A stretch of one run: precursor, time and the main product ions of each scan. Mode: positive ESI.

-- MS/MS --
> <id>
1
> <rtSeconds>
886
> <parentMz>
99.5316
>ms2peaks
[74.9363,58]|[77.9985,98]|[78.9985,111]|[79.0172,89]|[87.0041,931]|[88.0058,203]|
[88.0242,89]|[92.9441,74]|[96.0091,68]|[97.0104,999]|[97.0402,101]

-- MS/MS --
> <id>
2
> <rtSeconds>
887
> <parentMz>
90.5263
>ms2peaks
[79.0168,157]|[87.0042,999]|[88.0042,315]|[88.0234,607]|[89.0004,88]

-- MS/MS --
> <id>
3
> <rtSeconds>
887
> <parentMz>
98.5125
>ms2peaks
[77.9998,174]|[78.9979,124]|[87.0040,999]|[88.0045,367]|[88.0187,160]|[92.9474,220]|
[95.0259,119]|[96.0097,440]|[97.0103,770]

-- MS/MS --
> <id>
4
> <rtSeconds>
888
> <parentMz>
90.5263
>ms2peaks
[77.9988,71]|[79.0214,85]|[82.0124,82]|[87.0042,999]|[88.0022,249]|[88.0238,623]

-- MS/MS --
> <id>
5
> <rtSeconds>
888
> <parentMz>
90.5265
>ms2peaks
[74.9353,58]|[77.9981,87]|[79.0172,412]|[87.0041,999]|[87.0613,32]|[88.0053,216]|
[88.0226,427]

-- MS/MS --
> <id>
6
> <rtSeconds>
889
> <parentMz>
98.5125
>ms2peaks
[77.9991,43]|[86.0067,144]|[86.9822,60]|[87.0039,999]|[88.0043,60]|[88.0361,51]|
[90.9487,66]|[95.0135,88]|[95.0297,34]|[96.0091,801]|[96.9983,39]

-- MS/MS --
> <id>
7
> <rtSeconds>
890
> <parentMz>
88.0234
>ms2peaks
[77.9973,752]|[82.9961,153]|[86.0059,999]

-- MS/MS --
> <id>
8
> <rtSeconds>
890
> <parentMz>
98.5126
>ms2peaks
[74.9587,24]|[77.9813,32]|[78.0007,53]|[82.9944,26]|[86.0050,42]|[87.0045,999]|
[88.0278,75]|[88.9545,23]|[90.0064,34]|[90.9514,59]|[94.0974,23]|[95.0121,63]|
[96.0094,891]

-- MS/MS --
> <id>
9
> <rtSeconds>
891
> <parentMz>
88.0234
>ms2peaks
[77.9982,425]|[82.9959,120]|[86.0063,999]|[88.0244,100]

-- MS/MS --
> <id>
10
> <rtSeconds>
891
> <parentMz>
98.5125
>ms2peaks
[77.9973,50]|[86.0069,58]|[86.9837,26]|[87.0041,999]|[87.0286,29]|[88.0039,80]|
[88.9518,25]|[90.0754,21]|[90.9480,69]|[95.0134,104]|[96.0096,686]|[97.0070,61]

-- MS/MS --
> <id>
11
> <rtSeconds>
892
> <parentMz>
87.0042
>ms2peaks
[75.0076,888]|[77.0002,999]|[80.0096,592]|[82.9809,777]|[84.0157,481]|[87.0009,518]

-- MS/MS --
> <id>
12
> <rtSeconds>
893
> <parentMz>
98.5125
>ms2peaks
[77.9989,126]|[86.0126,29]|[87.0042,782]|[87.0721,28]|[87.0993,20]|[88.0070,21]|
[88.9512,23]|[89.9640,25]|[90.0079,21]|[95.0107,50]|[95.9352,20]|[96.0087,999]|
[97.0079,39]

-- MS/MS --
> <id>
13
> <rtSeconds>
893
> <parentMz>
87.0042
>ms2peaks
[84.0143,999]|[85.0151,296]|[87.0015,160]

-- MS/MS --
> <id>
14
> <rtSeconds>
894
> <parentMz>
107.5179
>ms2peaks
[75.0097,85]|[77.0008,121]|[84.0149,82]|[85.8892,33]|[86.0049,545]|[87.0065,85]|
[88.9352,70]|[93.0203,999]|[95.0118,166]|[95.0298,85]|[98.0158,112]

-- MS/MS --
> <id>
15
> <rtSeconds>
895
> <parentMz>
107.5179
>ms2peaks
[75.0077,195]|[84.0144,282]|[86.0067,825]|[87.0080,143]|[93.0203,999]|[95.0142,343]|
[96.0085,246]|[96.8768,169]|[97.0462,143]|[97.9956,159]|[102.0279,108]|[104.0150,205]|
[105.0250,256]

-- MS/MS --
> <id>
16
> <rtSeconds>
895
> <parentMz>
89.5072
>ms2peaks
[76.9994,26]|[77.9991,81]|[79.0168,14]|[81.9990,14]|[85.9844,14]|[86.0069,120]|
[87.0045,999]|[87.0279,12]

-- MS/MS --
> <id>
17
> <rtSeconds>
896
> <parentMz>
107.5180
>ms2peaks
[75.0059,366]|[84.0122,222]|[86.0061,744]|[86.0229,172]|[86.0486,105]|[87.0035,166]|
[93.0217,999]|[95.0123,189]|[97.9534,100]|[101.9805,189]|[102.0266,166]|[104.0191,161]

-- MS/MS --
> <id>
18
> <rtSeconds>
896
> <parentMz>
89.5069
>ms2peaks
[77.0024,13]|[77.9980,147]|[78.9972,15]|[79.0164,14]|[86.0079,58]|[86.0490,18]|
[87.0039,999]|[87.0301,17]|[87.0833,21]

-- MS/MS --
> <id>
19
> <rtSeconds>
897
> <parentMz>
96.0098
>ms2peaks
[78.0000,18]|[78.0906,18]|[81.9375,44]|[86.0084,68]|[87.0045,999]|[88.9520,38]|
[89.0036,27]|[90.9487,123]|[96.0095,733]

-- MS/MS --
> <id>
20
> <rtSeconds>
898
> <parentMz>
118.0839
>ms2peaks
[81.0370,140]|[83.9313,174]|[89.0100,135]|[91.9498,118]|[92.9485,135]|[94.0176,202]|
[97.9690,118]|[98.0201,208]|[98.9741,308]|[103.0195,359]|[106.0013,157]|[106.9430,140]|
[107.0260,185]|[108.0100,404]|[111.9699,135]|[113.9622,269]|[115.0037,191]|[115.9643,999]|
[116.0717,460]

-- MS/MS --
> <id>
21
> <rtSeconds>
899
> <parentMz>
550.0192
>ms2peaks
[115.9614,165]|[133.9695,81]|[151.9789,56]|[263.8790,56]|[279.0109,70]|[337.2036,63]|
[403.8169,76]|[462.9413,59]|[485.1527,70]|[517.8475,61]|[520.9941,56]|[526.0154,81]|
[526.5081,119]|[526.9968,999]|[527.4957,300]|[527.9943,56]|[537.0198,125]|[538.4445,58]|
[538.5047,680]|[538.9960,226]|[539.5051,136]|[540.4799,83]

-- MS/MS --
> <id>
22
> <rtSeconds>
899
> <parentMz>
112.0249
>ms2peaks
[77.9982,83]|[78.9999,16]|[80.0071,11]|[87.0047,999]|[88.0053,46]|[89.0027,41]|
[90.9484,134]|[96.0103,530]|[97.0100,178]|[98.0091,55]|[99.0131,98]|[99.9488,102]|
[100.9467,28]|[105.0146,22]|[106.0151,66]|[107.0123,18]|[108.0238,16]|[108.9582,44]|
[109.9586,11]|[110.0191,40]|[110.0665,11]|[112.0272,27]

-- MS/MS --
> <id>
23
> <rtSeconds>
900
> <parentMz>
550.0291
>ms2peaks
[115.9596,83]|[133.9717,130]|[259.9532,64]|[289.0189,59]|[304.9346,59]|[385.0476,60]|
[411.9479,94]|[452.2384,62]|[453.9466,80]|[468.9865,59]|[525.9929,94]|[526.5063,208]|
[526.9922,999]|[527.4887,131]|[528.0063,78]|[528.5043,167]|[529.0011,76]|[537.0046,60]|
[538.4980,720]|[539.0049,188]|[539.5095,156]|[540.0009,105]

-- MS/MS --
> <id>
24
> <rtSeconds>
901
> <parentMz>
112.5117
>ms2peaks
[78.9995,140]|[87.0040,927]|[87.9752,81]|[88.0050,776]|[88.9520,173]|[89.0028,234]|
[90.9487,999]|[93.0194,232]|[96.0108,332]|[97.0096,855]|[98.0024,105]|[99.0148,536]|
[99.9471,85]|[100.9433,313]|[105.0172,79]|[106.0155,588]|[107.0141,114]|[108.0119,79]|
[108.9633,109]|[109.0176,245]|[110.9583,74]

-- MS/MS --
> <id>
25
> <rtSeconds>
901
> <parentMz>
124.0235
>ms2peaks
[78.0333,539]|[79.0163,64]|[79.0384,124]|[80.0519,292]|[81.0578,100]|[84.9591,747]|
[90.9477,951]|[92.9474,84]|[96.0474,144]|[97.0763,72]|[99.9484,999]|[100.9366,84]|
[102.9491,308]|[104.0102,128]|[108.9575,407]|[113.9628,703]|[114.9654,176]|[115.9470,88]|
[117.9584,364]|[119.9609,68]|[121.9647,140]

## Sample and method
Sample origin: Mus musculus
MS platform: maXis
Treatment: normal chow diet
Antibiotics: none
Health: obese, CD8KO
Extract: ethanol-water (9:1)
Strain: C57Bl/6
Material: feces
Time: 11 months
Method: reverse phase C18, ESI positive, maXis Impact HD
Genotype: Cd8a knockout
Data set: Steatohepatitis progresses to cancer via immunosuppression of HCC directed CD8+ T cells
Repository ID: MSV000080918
